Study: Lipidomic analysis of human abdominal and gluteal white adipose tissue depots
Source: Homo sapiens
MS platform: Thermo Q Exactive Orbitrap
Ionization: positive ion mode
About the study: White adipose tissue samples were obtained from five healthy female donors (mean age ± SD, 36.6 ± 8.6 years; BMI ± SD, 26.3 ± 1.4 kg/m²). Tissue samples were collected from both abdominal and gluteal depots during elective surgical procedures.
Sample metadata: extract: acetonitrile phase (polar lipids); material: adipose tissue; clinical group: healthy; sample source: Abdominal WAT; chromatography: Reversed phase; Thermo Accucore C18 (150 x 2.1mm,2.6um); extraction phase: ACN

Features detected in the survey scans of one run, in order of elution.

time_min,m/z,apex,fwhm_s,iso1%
3.87,375.8447,5.2e4,19,-
3.87,822.7570,4.8e4,46,-
3.91,438.2990,4.9e5,8,-
3.91,716.5535,4.5e5,11,-
3.91,804.5019,7.3e4,70,-
3.91,257.1374,6.1e4,54,-
3.96,418.3173,3.8e5,8,-
3.96,270.2798,2.4e5,16,-
3.96,446.3492,1.1e5,24,-
3.96,341.2330,6.7e4,78,-
4.00,284.8704,1.6e5,307,-
4.00,584.4547,8.5e4,19,-
4.00,338.3425,7.9e4,67,-
4.00,373.9005,7.0e4,96,-
4.00,329.3614,5.8e4,27,-
4.05,755.5333,2.5e5,8,65
4.05,457.3513,1.2e5,16,-
4.09,341.3534,3.3e5,8,-
4.09,733.5201,3.1e5,11,83
4.09,369.3848,3.0e5,11,-
4.09,650.4411,1.3e5,21,-
4.09,435.3704,9.8e4,24,-
4.09,480.4273,8.8e4,13,-
4.09,441.8883,7.5e4,128,-
4.09,496.4045,7.1e4,11,-
4.09,326.2332,5.5e4,67,-
4.13,711.5069,3.7e5,13,86
4.13,259.1698,2.4e5,13,-
4.13,298.3474,2.4e5,176,-
4.13,355.3692,9.0e4,13,-
4.13,302.2333,5.1e4,43,-
4.13,498.8433,4.1e4,13,-
4.18,391.3428,2.7e5,19,-
4.18,428.3747,2.0e5,11,-
4.18,306.8523,1.9e5,347,-
4.18,765.3747,1.1e5,11,-
4.18,430.8546,8.4e4,110,-
4.18,439.8169,7.5e4,99,-
4.22,523.3257,4.8e5,8,-
4.22,749.4004,4.7e5,13,45
4.22,541.4519,3.9e5,11,-
4.22,546.4016,3.6e5,11,-
4.22,772.4769,1.5e5,11,-
4.22,370.3690,6.5e4,16,-
4.22,492.3647,4.8e4,19,-
4.27,270.3161,9.9e4,123,-
4.27,346.8808,7.5e4,214,-
4.27,334.8764,6.4e4,115,-
4.27,494.8306,4.6e4,24,-
4.31,326.3062,3.0e5,8,-
4.31,374.3639,1.9e5,8,-
4.31,278.8939,1.5e5,253,-
4.31,385.3796,1.4e5,16,-
4.31,356.3533,8.4e4,62,-
4.31,362.2906,6.5e4,70,-
4.31,442.1260,5.2e4,21,-
4.36,376.3197,4.2e5,11,-
4.36,371.1023,4.0e5,11,-
4.36,354.3375,3.8e5,11,-
4.36,336.3268,2.1e5,11,-
4.36,342.3008,7.0e4,123,-
4.36,388.3947,6.1e4,11,-
4.36,306.2433,5.9e4,59,-
4.40,427.3904,2.4e5,13,-
4.40,365.3465,7.0e4,11,-
4.40,482.8563,5.6e4,51,-
4.40,269.1754,4.3e4,24,-
4.44,256.2641,3.0e5,22,-
4.44,802.5231,2.8e5,11,-
4.44,368.2206,6.9e4,104,-
4.44,340.3583,5.8e4,86,-
4.49,261.1120,5.6e4,75,-
4.54,282.2798,2.8e5,14,-
4.58,434.3205,1.9e5,11,-
4.58,400.3796,1.2e5,19,-
4.58,314.3060,7.5e4,16,-
4.58,328.0823,5.4e4,22,-
4.58,315.2730,4.6e4,24,-
4.62,270.2797,2.4e5,16,-
4.62,398.3272,8.1e4,11,-
4.62,1008.7424,6.7e4,11,-
4.62,584.3814,5.6e4,11,-
4.67,491.3755,4.2e5,24,55
4.67,364.3428,4.1e5,13,-
4.67,347.3163,2.7e5,11,-
4.67,384.3115,1.9e5,8,-
4.67,400.1823,1.4e5,216,-
4.67,393.2906,1.4e5,16,-
4.67,421.3359,1.2e5,165,-
4.67,494.8302,6.8e4,27,-
4.72,1146.6980,4.6e5,11,65
4.72,259.1697,4.4e5,11,-
4.72,363.2935,3.1e5,118,27
4.72,712.4547,1.6e5,13,-
4.72,964.7161,8.6e4,11,-
4.72,817.5737,5.9e4,73,-
4.76,469.3629,2.7e5,16,57
4.76,324.2175,1.4e5,379,-
4.76,920.6897,1.1e5,32,-
4.76,391.8301,7.1e4,131,-
4.76,317.1156,5.6e4,80,-
4.76,545.4621,5.3e4,88,-
4.80,303.2901,2.3e5,13,-
4.80,607.0967,2.1e5,11,-
4.80,325.2725,9.7e4,75,-
4.80,302.1451,8.4e4,118,-
4.85,499.4847,2.7e5,11,-
4.85,592.4212,2.3e5,11,99
4.85,447.3488,1.5e5,59,-
4.85,876.6634,1.5e5,19,-
4.85,308.2802,5.8e4,35,-
4.89,658.4896,4.3e5,11,-
4.89,577.7460,2.8e5,11,108
4.89,832.6374,2.0e5,16,46
4.89,409.3118,1.5e5,19,-
4.89,299.2223,6.2e4,94,-
4.89,356.3533,5.3e4,24,-
4.94,563.0702,3.5e5,11,101
4.94,356.2791,9.5e4,67,-
4.94,510.4380,8.1e4,19,-
4.94,385.2354,8.0e4,88,-
4.94,572.8475,5.6e4,27,-
4.98,548.3949,3.6e5,13,68
4.98,813.5745,2.5e5,13,102
4.98,788.6108,2.4e5,19,-
4.98,573.8509,5.2e4,24,-
5.03,791.5617,4.0e5,16,79
5.03,533.7194,3.4e5,16,88
5.03,466.4116,1.1e5,29,-
5.03,363.2528,1.0e5,75,-
5.03,359.2055,8.0e4,368,-
5.03,356.3893,4.9e4,21,-
5.07,519.0440,3.2e5,19,84
5.07,744.5846,2.3e5,13,-
5.07,431.3848,1.9e5,37,-
5.07,408.3096,1.8e5,64,-
5.12,504.7028,1.6e5,19,-
5.12,458.4213,1.6e5,19,-
5.12,447.2231,9.5e4,24,-
5.16,700.5582,2.7e5,13,-
5.16,379.2358,2.0e5,24,-
5.16,307.8574,7.7e4,342,-
5.16,372.0667,6.6e4,120,-
5.20,678.4725,9.1e4,13,-
5.20,322.1863,7.2e4,131,-
5.20,257.1372,6.4e4,32,-
5.20,354.8953,5.6e4,16,-
5.25,656.5319,2.9e5,13,-
5.25,505.3549,9.4e4,102,-
5.29,444.4421,1.2e5,29,-
5.29,317.3056,1.1e5,43,-
5.29,307.1906,5.8e4,24,-
5.29,336.1294,5.7e4,107,-
5.34,565.4057,4.4e5,21,-
5.34,612.5056,3.4e5,13,-
5.34,269.1753,5.7e4,24,-
5.34,338.3425,5.6e4,16,-
5.38,546.4014,3.5e5,11,-
5.38,601.5243,6.4e4,21,-
5.42,568.4794,3.6e5,11,-
5.42,483.3449,2.9e5,13,-
5.47,481.8746,2.5e5,27,71
5.47,568.4281,2.4e5,11,-
5.47,561.3649,1.3e5,243,55
5.47,1168.8535,7.8e4,32,-
5.47,270.2149,7.6e4,21,-
5.47,469.3936,7.1e4,277,-
5.47,374.0638,5.8e4,118,-
5.51,423.3283,4.7e5,13,-
5.51,524.4534,3.3e5,13,-
5.51,503.8881,2.7e5,48,80
5.51,566.4103,2.4e5,16,-
5.51,268.1994,6.2e4,120,-
5.56,1124.8273,1.1e5,53,65
5.56,375.8449,6.9e4,53,-
5.60,454.2935,4.9e5,56,30
5.60,450.3588,2.5e5,53,-
5.60,1080.8004,1.4e5,53,77
5.60,773.4839,9.7e4,125,-
5.65,480.4272,3.8e5,13,-
5.65,1036.7737,2.0e5,45,65
5.65,261.1492,1.7e5,16,-
5.65,352.2465,1.5e5,376,-
5.65,436.3117,1.0e5,19,-
5.65,769.3922,6.3e4,21,-
5.69,840.6577,4.8e5,11,-
5.69,266.1732,4.4e5,13,-
5.69,371.1634,4.0e5,16,-
5.69,788.5443,2.8e5,24,-
5.69,343.1322,2.6e5,13,-
5.69,845.6135,2.4e5,11,-
5.69,425.1351,2.2e5,13,-
5.69,385.1792,2.0e5,16,-
5.69,439.1513,1.9e5,19,-
5.69,391.2584,1.6e5,21,-
5.69,290.8671,1.5e5,323,-
5.69,474.3800,1.5e5,154,-
5.69,363.2287,1.3e5,328,-
5.69,310.3110,1.3e5,24,-
5.69,358.8547,1.2e5,360,-
5.69,426.8424,1.2e5,312,-
5.69,385.8737,1.1e5,344,-
5.69,493.1232,1.1e5,288,-
5.69,817.5759,1.0e5,162,-
5.69,490.3756,9.7e4,195,-
5.69,287.1492,7.5e4,34,-
5.69,860.5973,7.2e4,128,-
5.69,376.2705,7.0e4,34,-
5.69,260.1579,6.9e4,19,-
5.73,554.4795,3.4e5,13,31
5.73,992.7473,2.4e5,42,58
5.73,460.3645,1.4e5,136,-
5.73,659.2889,1.3e5,13,-
5.73,688.5001,1.2e5,11,-
5.73,760.4759,1.1e5,16,-
5.73,544.4235,7.8e4,32,-
5.73,257.1001,7.5e4,21,-
5.73,507.1391,6.9e4,229,-
5.78,767.3889,4.2e5,40,40
5.78,259.1909,3.8e5,13,-
5.78,402.3586,3.3e5,13,-
5.78,436.4003,2.6e5,13,-
5.78,424.8979,1.7e5,347,-
5.78,427.2657,1.2e5,136,-
5.78,405.3011,8.2e4,34,-
5.82,948.7210,3.1e5,45,47
5.82,783.5758,1.8e5,32,-
5.82,334.8762,6.6e4,40,-
5.87,461.3645,4.4e5,53,44
5.87,904.6950,3.7e5,42,51
5.87,640.3944,3.3e5,339,68
5.87,412.3065,2.9e5,16,52
5.87,823.6049,2.8e5,13,-
5.87,829.6180,2.5e5,21,58
5.87,521.3801,2.3e5,13,-
5.87,510.3928,2.0e5,8,-
5.87,372.1366,1.1e5,379,-
5.87,519.3597,1.0e5,40,-
5.87,296.2307,6.7e4,48,-
5.91,392.3743,1.8e5,13,-
5.91,448.3367,1.3e5,13,-
5.91,375.3476,1.1e5,42,-
5.91,427.2829,8.4e4,24,-
5.96,860.6687,4.7e5,42,45
5.96,298.3111,1.7e5,13,-
5.96,824.6627,1.7e5,24,52
5.96,561.8663,8.3e4,216,-
6.00,397.3197,1.4e5,13,-
6.00,497.2593,1.3e5,45,-
6.04,816.6421,4.9e5,42,47
6.04,478.1792,2.6e5,53,48
6.04,629.5559,8.7e4,258,-
6.04,257.1371,5.9e4,21,-
6.09,481.2852,4.1e5,58,33
6.09,336.1292,6.4e4,34,-
6.13,461.8301,7.6e4,176,-
6.13,553.8964,7.6e4,13,-
6.13,417.3472,5.6e4,24,-
6.18,538.1461,8.8e4,32,-
6.22,490.3461,1.1e5,50,-
6.22,499.3056,1.1e5,61,-
6.22,385.2749,7.1e4,200,-
6.22,860.5974,6.9e4,224,-
6.22,337.2358,5.4e4,27,-
6.26,526.3622,5.4e4,16,-
6.31,376.3148,4.9e5,11,46
6.31,707.5946,3.8e5,11,51
6.31,751.6208,2.2e5,19,-
6.31,437.4360,6.0e4,24,-
6.31,453.3989,5.2e4,27,-
6.31,748.0359,5.0e4,16,97
6.35,457.2724,4.6e5,50,27
6.35,375.8448,7.2e4,208,-
6.35,584.5256,6.0e4,16,-
6.35,482.3782,5.8e4,27,-
6.40,731.3891,3.2e5,29,33
6.40,454.4628,6.3e4,24,-
6.40,289.2742,6.1e4,88,-
6.40,446.3486,5.8e4,118,-
6.40,514.3765,5.6e4,37,-
6.40,283.2270,5.2e4,24,-
6.44,726.4337,1.5e5,35,49
6.44,747.3634,1.1e5,29,43
6.44,809.4578,7.1e4,24,-
6.44,429.2613,5.7e4,29,-
6.44,776.4976,5.3e4,16,-
6.49,744.4444,4.2e5,27,51
6.49,694.4193,2.6e5,13,-
6.49,749.3995,2.4e5,21,56
6.49,732.3758,1.7e5,11,-
6.49,804.5021,1.5e5,64,48
6.49,324.3267,1.2e5,69,-
6.49,772.4761,1.2e5,19,-
6.49,716.4735,9.8e4,56,-
6.49,721.4283,7.1e4,11,-
6.49,287.1492,5.7e4,192,-
6.49,661.4665,5.7e4,11,-
6.49,369.2641,5.3e4,21,-
6.53,583.3026,3.7e5,11,-
6.53,319.2270,3.5e5,11,-
6.53,433.1979,3.1e5,11,-
6.53,739.4780,1.7e5,13,-
6.53,386.3999,1.7e5,24,-
6.53,389.2547,1.6e5,358,-
6.53,733.3796,1.4e5,13,-
6.53,740.4823,1.3e5,13,-
6.53,260.1578,7.3e4,72,-
6.53,656.5099,6.8e4,16,-
6.53,683.3680,6.4e4,45,-
6.53,552.3925,5.5e4,19,-
6.58,774.5664,2.0e5,32,43
6.58,423.3284,1.0e5,21,-
6.58,892.7976,5.5e4,29,-
6.58,271.1906,5.2e4,35,-
6.62,773.5487,1.5e5,101,-
6.62,544.4234,5.4e4,24,-
6.66,556.4220,6.3e4,38,-
6.71,552.4845,4.7e5,27,33
6.71,490.4022,3.2e5,35,-
6.71,818.5922,1.3e5,21,-
6.71,322.1862,7.2e4,224,-
6.71,427.8473,5.6e4,160,-
6.75,399.3477,7.8e4,77,-
6.75,294.2411,5.0e4,19,-
6.80,409.3112,1.4e5,11,-
6.80,495.8907,1.4e5,35,59
6.80,317.8861,1.2e5,347,-
6.80,439.8169,7.5e4,115,-
6.80,558.4374,6.8e4,61,-
6.84,478.3902,4.2e5,64,33
6.84,358.2017,2.8e5,390,-
6.84,368.8834,2.1e5,387,-
6.84,464.8957,6.3e4,157,-
6.84,514.8772,6.1e4,192,-
6.89,436.8716,1.8e5,331,-
6.89,471.2882,1.4e5,32,-
6.89,641.8390,7.5e4,165,-
6.89,558.4029,6.0e4,51,-
6.89,613.5613,5.3e4,16,-
6.93,572.8479,8.6e4,232,-
6.93,334.8762,5.6e4,91,-
6.93,280.2357,5.3e4,142,-
6.93,453.3434,4.5e4,16,-
6.98,426.3951,5.6e4,13,-
6.98,580.2296,5.3e4,16,-
6.98,726.0232,4.9e4,19,-
6.98,647.3850,4.8e4,37,-
7.02,300.8959,3.1e5,373,17
7.02,502.4112,2.2e5,43,35
7.02,434.3759,1.4e5,13,-
7.02,517.9035,1.3e5,51,95
7.02,485.3615,1.1e5,11,-
7.02,410.8571,1.0e5,272,-
7.02,311.9296,9.5e4,315,-
7.02,526.3622,5.4e4,16,-
7.02,284.9107,5.1e4,61,-
7.06,464.4321,3.9e5,19,30
7.06,647.5135,2.9e5,13,36
7.06,326.3423,2.3e5,53,23
7.06,437.8760,1.7e5,256,-
7.06,505.8648,1.3e5,272,-
7.06,971.7532,1.3e5,27,57
7.06,504.8605,1.2e5,304,-
7.06,272.9450,1.0e5,376,-
7.06,659.2884,1.0e5,43,-
7.06,494.8305,9.5e4,248,-
7.06,453.8622,9.0e4,342,-
7.06,354.8951,7.9e4,248,-
7.06,964.7833,7.6e4,13,-
7.06,798.5656,7.1e4,35,-
7.06,749.3998,7.0e4,16,-
7.06,257.1000,6.3e4,61,-
7.06,630.8063,5.3e4,107,-
7.06,373.9005,5.3e4,29,-
7.06,411.1198,4.9e4,59,-
7.11,371.1019,1.6e5,30,-
7.11,422.8826,1.1e5,290,-
7.11,562.8187,6.9e4,128,-
7.11,365.2780,6.7e4,30,-
7.11,412.8539,6.1e4,197,-
7.11,589.8386,5.5e4,22,-
7.11,731.3893,5.4e4,21,-
7.11,520.3341,4.8e4,43,-
7.16,673.5293,3.5e5,16,42
7.16,612.1650,1.3e5,27,54
7.16,400.4157,1.3e5,30,-
7.16,573.8510,9.5e4,258,-
7.16,969.7389,9.0e4,16,63
7.16,355.0704,8.3e4,16,-
7.16,395.2890,6.1e4,78,-
7.16,439.8727,5.8e4,32,-
7.16,838.7494,5.6e4,30,-
7.16,698.5949,4.6e4,32,-
7.16,878.8161,4.3e4,21,-
7.20,710.4914,9.8e4,11,-
7.20,427.3580,7.5e4,16,-
7.20,368.2204,5.7e4,45,-
7.20,546.4014,5.4e4,45,-
7.24,697.4776,3.6e5,11,-
7.24,602.4640,2.9e5,11,-
